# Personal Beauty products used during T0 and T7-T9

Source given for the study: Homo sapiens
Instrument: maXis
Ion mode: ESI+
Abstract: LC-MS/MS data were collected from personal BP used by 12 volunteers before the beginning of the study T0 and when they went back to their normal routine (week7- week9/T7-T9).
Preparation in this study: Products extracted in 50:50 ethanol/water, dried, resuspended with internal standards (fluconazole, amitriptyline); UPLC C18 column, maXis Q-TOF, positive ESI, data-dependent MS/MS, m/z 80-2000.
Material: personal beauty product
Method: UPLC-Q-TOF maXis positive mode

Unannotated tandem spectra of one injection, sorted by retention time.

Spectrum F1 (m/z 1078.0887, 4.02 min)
109.9893 15
157.0834 100
158.0892 17
159.0876 13
164.1383 14
209.0768 14
272.0714 9
491.4680 4
534.2369 12
557.0362 11
576.0432 13
583.5106 15
638.8857 6
645.2529 12
651.2305 8
689.1461 8
721.7914 10
734.9791 10
755.0173 10
777.8568 5
790.4155 11
817.5844 10
819.7401 11
821.5169 11
854.8917 7
867.0538 7
867.1182 7
869.6725 8
923.0247 9
943.9822 8
1013.1593 10
1034.7688 5
1075.6770 5

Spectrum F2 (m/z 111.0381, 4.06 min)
79.0165 33
87.0037 16
88.0211 35
96.0089 27
99.0104 100
101.0449 24
107.0219 27

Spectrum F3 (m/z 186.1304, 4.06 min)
97.9928 22
99.0628 44
124.0828 15
127.0948 40
128.0874 21
133.0988 12
143.9940 51
146.1129 14
162.0033 35
163.1139 100
164.1195 58
166.9493 30
166.9904 29
168.1072 29
169.9500 34
171.1104 22
181.1203 22
181.1483 40
186.1288 47

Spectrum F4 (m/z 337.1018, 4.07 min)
151.0975 45
208.8584 5
220.9398 22
237.1203 51
255.0301 31
257.8315 17
276.1692 27
277.1182 37
277.2076 40
278.0787 30
279.0775 41
279.1107 17
281.1403 28
303.0822 26
310.0996 27
314.1440 41
319.2862 34
335.1473 33
337.1025 100

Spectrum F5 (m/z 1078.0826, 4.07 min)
152.0695 13
154.0963 13
154.1160 12
157.0821 100
158.0893 16
281.1470 16
342.1677 15
370.1045 23
443.1588 8
465.0505 10
488.8976 16
501.6746 12
531.1307 13
554.9550 11
605.3643 10
608.0379 9
625.0179 9
642.2367 8
718.3773 12
744.4410 8
777.1750 10
778.0398 14
787.9917 9
790.8292 10
794.0358 12
819.2792 12
862.2021 12
863.7380 15
864.0068 9
889.2156 11
900.6877 18
911.5369 10
945.4521 10
952.2493 9
953.7100 8
1075.3837 13

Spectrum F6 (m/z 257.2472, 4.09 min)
76.0755 45
84.9356 18
89.0573 9
98.1070 37
103.0713 29
109.0967 47
121.1047 46
131.1041 29
132.9773 36
135.0899 47
135.1155 30
158.0000 37
202.2349 14
204.8925 27
239.1443 100
240.1545 45
257.2445 66

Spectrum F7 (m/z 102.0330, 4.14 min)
79.0183 52
84.9576 77
88.0219 100
97.0290 32
98.0322 45

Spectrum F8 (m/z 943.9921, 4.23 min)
171.0974 29
175.1201 27
185.0758 14
221.9071 13
330.9642 23
407.1964 18
414.2267 12
416.3211 18
417.1165 22
424.1005 35
441.2941 14
450.0443 25
533.1576 11
575.0225 13
606.2890 15
628.1030 16
662.7770 25
678.9603 19
684.0462 21
752.9974 12
813.5420 18
823.0502 14
830.4583 11
830.4984 26
845.2122 14
850.8450 25
859.5421 23
869.6547 14
872.7294 21
899.3277 12
905.3830 25
907.2503 14
910.7506 14
919.0848 19
941.0010 17
943.9918 100

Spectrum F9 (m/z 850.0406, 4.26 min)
135.0947 22
237.9507 22
245.9407 23
251.0834 15
256.9703 16
305.0409 20
308.9280 24
313.2021 25
317.9449 16
319.9366 18
339.9356 16
342.9478 19
368.9924 19
389.9449 19
401.0580 22
407.9470 21
417.0151 23
431.9603 29
455.1026 21
484.0700 22
491.0847 16
521.0901 21
527.8737 16
563.9454 20
565.9630 19
568.6382 19
592.0220 21
609.7647 20
659.2300 16
675.1533 16
675.9755 23
786.8091 16
804.1342 25
808.0024 100
808.9954 29
847.1439 21

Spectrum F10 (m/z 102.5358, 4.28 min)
79.0166 42
88.0211 100
91.0249 44
100.0641 10

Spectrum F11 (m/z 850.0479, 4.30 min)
207.0610 19
226.9133 20
230.9226 12
232.9208 16
243.9309 17
305.0305 16
307.9784 15
348.9861 12
359.2398 14
391.9458 13
419.1411 18
436.8206 17
445.0567 13
462.8882 16
471.9612 22
490.1029 12
516.0562 12
543.9625 11
555.1472 15
561.3002 14
564.9704 12
569.4636 14
577.3133 12
586.9590 11
587.1469 15
591.7755 17
613.2060 13
681.7659 11
689.4125 14
710.6510 11
807.1476 22
807.9921 100
808.2042 22
809.0029 12
846.0450 13
850.0545 28

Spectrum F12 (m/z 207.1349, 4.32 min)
109.0615 18
125.0925 12
163.0323 19
164.0798 12
165.1383 18
176.0844 19
188.0274 12
191.1286 13
195.1317 30
202.0286 8
205.1289 13
207.1374 100

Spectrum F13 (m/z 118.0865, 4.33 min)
107.5202 22
118.0864 100

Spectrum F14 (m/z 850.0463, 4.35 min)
198.8987 11
229.9540 14
245.9377 9
261.1043 15
265.9126 10
277.9231 14
297.9373 12
299.9343 12
319.9297 11
329.0179 17
339.9422 13
372.1575 10
392.1309 20
415.9565 11
438.9464 13
461.9820 9
491.9796 15
533.7870 10
553.9208 15
563.9598 17
570.9686 11
583.9720 10
593.9103 9
594.9281 12
597.0732 10
635.9600 16
644.8746 13
655.9881 17
755.9194 11
801.7574 14
805.0707 9
807.7354 14
807.9973 100
808.9871 14
847.9507 12
850.0372 22

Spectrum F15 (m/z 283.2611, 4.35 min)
95.0845 15
97.0995 53
113.1306 100
135.0394 56
169.1968 28
170.1005 46
209.1977 62
238.1655 46
257.2606 24
261.0594 32
265.2452 59

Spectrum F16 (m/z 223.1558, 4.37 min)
113.9631 34
120.0875 32
127.0389 39
149.0206 32
160.0232 17
185.0960 53
200.1530 100
207.1154 34
223.1524 54

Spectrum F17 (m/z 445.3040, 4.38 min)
130.0796 34
147.0228 29
155.8188 32
156.1043 21
159.1016 24
240.9008 34
241.1600 28
242.0964 23
251.0174 25
253.1606 29
275.1693 42
290.8834 24
298.1879 32
298.9608 9
301.1613 28
316.2211 63
317.0631 21
331.1490 28
385.1355 19
389.1801 7
397.2495 23
400.2790 27
401.3172 25
402.2098 26
410.9039 40
429.2833 17
443.2512 19
443.2972 31
445.3062 100

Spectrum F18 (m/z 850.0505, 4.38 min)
83.0192 34
265.0122 24
274.9254 33
316.6950 23
319.9297 26
332.9312 27
333.7806 31
377.9749 13
416.7719 45
474.9245 22
478.7751 23
561.2298 31
561.9789 24
564.9659 22
569.8245 32
605.1349 28
655.9781 22
675.9846 23
677.9719 12
693.2023 19
722.2621 16
731.0829 24
732.5995 19
737.0831 22
807.9989 100
808.9960 85
809.0412 36
810.5573 11

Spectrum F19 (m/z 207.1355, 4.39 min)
111.8591 12
115.0715 54
125.9857 45
144.9930 32
207.1368 100

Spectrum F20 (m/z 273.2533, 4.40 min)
87.0427 39
140.0700 28
140.9922 30
204.1080 23
212.2028 100
213.2048 32
214.0358 20
226.0965 38
232.0357 14
237.2184 26
239.1421 11
246.9238 35
257.2478 27
263.1932 39
264.7501 24

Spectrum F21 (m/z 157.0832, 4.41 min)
81.0708 22
101.9542 27
113.0312 21
121.0369 12
130.9380 6
133.0461 16
157.0827 100

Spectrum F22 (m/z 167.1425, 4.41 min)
108.9992 28
123.1126 28
125.9910 35
126.0638 14
126.9896 41
143.9988 36
149.0448 31
149.0885 14
150.1414 18
167.1459 100

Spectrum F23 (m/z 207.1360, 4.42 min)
111.1139 22
135.0832 16
138.0896 26
163.1770 9
165.0897 24
166.9956 11
175.0598 30
185.1138 32
191.0956 26
207.1365 100

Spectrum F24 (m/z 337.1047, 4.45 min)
97.9909 100
118.9703 76
127.1398 48
141.1599 95
175.0388 98
186.0644 67
223.0964 71
236.0442 64
279.1940 88
291.9253 71
316.1858 72
319.2900 47
320.9547 72
323.0379 55
335.2209 93

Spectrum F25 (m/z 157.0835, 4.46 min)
101.0610 16
119.9546 17
124.9947 6
128.9484 20
157.0828 100

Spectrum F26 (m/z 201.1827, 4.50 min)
76.0755 65
85.0676 61
95.0835 57
115.9774 51
139.1429 37
139.9860 50
148.8944 10
156.9872 54
158.9937 32
167.1408 100
184.0981 14
201.1820 36

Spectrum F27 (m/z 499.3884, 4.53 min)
106.9459 38
139.0538 31
164.9365 26
173.0586 25
174.0748 31
175.1342 69
175.1544 35
197.0721 24
222.1827 26
231.0193 29
233.0755 32
233.1752 34
251.1760 31
257.1393 34
261.2938 28
266.2129 100
267.2076 26
295.1984 39
306.2539 25
315.1190 28
316.1680 27
326.9261 46
330.9137 35
336.0106 26
337.2507 28
351.2652 25
352.2746 25
385.9629 28
399.1693 24
453.7000 36
474.1794 29
483.3490 58
484.3744 24
489.9577 41
497.3915 26
499.3893 60

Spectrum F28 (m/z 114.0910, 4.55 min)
95.5891 17
114.0913 100

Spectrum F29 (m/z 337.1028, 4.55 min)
204.0228 29
204.1818 20
255.0555 19
272.0485 37
275.1494 41
276.1528 58
278.0755 5
279.0875 43
279.1938 59
290.2089 48
297.2444 43
315.1401 34
317.8918 65
328.7042 38
337.1042 100

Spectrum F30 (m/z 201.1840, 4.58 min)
90.1243 27
109.0980 48
121.0829 19
126.9627 42
132.9544 32
137.9611 48
141.9569 46
159.1341 27
165.1382 32
168.1588 52
171.1703 22
178.9982 16
182.9831 31
195.9935 46
201.1880 100

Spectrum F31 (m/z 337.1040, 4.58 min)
119.0830 15
126.0504 10
224.9977 31
235.1317 60
236.8908 43
243.1150 21
250.9543 37
271.1148 55
277.0951 35
288.9065 38
289.1161 59
309.1307 33
318.2675 40
318.8814 48
335.2311 32
337.1042 100

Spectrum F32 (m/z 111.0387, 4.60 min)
87.0029 100
91.9547 35
97.0289 77
99.0129 79
108.0837 7

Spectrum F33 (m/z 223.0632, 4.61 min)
99.0841 96
141.9569 64
149.0958 82
156.9747 69
157.0868 12
162.1273 58
168.0737 53
181.0119 54
181.1617 62
182.1236 61
182.9858 53
192.9965 58
200.9703 83
205.1658 72
206.0980 76
207.0295 35
208.0433 100
209.0050 62
209.1544 99
210.0150 72
223.0614 60

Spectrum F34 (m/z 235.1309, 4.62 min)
119.0873 50
125.0346 44
173.0062 5
173.1369 36
175.1069 100
176.1160 52
179.0832 54
188.0872 36
192.9660 45
195.0039 43
216.1377 43
216.1582 10
217.1858 57
219.1026 45
219.1350 46
221.2531 10
232.0477 49

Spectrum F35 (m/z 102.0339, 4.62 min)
79.0191 61
84.9594 37
88.0216 100
88.0975 18
97.0289 67
100.0303 42

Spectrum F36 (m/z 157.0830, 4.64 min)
106.9520 15
106.9932 6
113.9631 12
115.0075 12
124.0541 16
139.0723 13
139.9578 12
142.9891 20
149.9978 8
155.0479 10
157.0829 100

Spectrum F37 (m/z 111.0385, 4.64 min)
79.0183 71
87.0054 77
96.0133 100
98.0165 87
100.0303 72
108.0197 91

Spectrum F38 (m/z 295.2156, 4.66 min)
133.0668 26
157.0489 42
161.0634 32
161.0988 36
201.1846 45
203.0918 100
221.1202 31
234.9763 36
248.0121 28
254.0406 34
257.0278 26
258.9565 22
269.0794 17
277.1050 21
280.0349 17
286.2063 34

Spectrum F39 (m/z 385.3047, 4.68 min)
112.0800 38
138.9085 27
147.0107 30
158.0176 31
197.1893 24
219.0616 25
225.1827 29
231.1432 18
262.2072 14
282.2455 100
282.2982 28
282.9065 17
283.2466 71
283.3246 16
285.1781 25
302.0622 9
303.1827 24
332.2169 23
345.1123 24
346.0621 18
346.1989 19
360.2428 20
361.2321 18
361.2623 17
385.3061 73

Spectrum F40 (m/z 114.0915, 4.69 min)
105.0363 19
114.0914 100
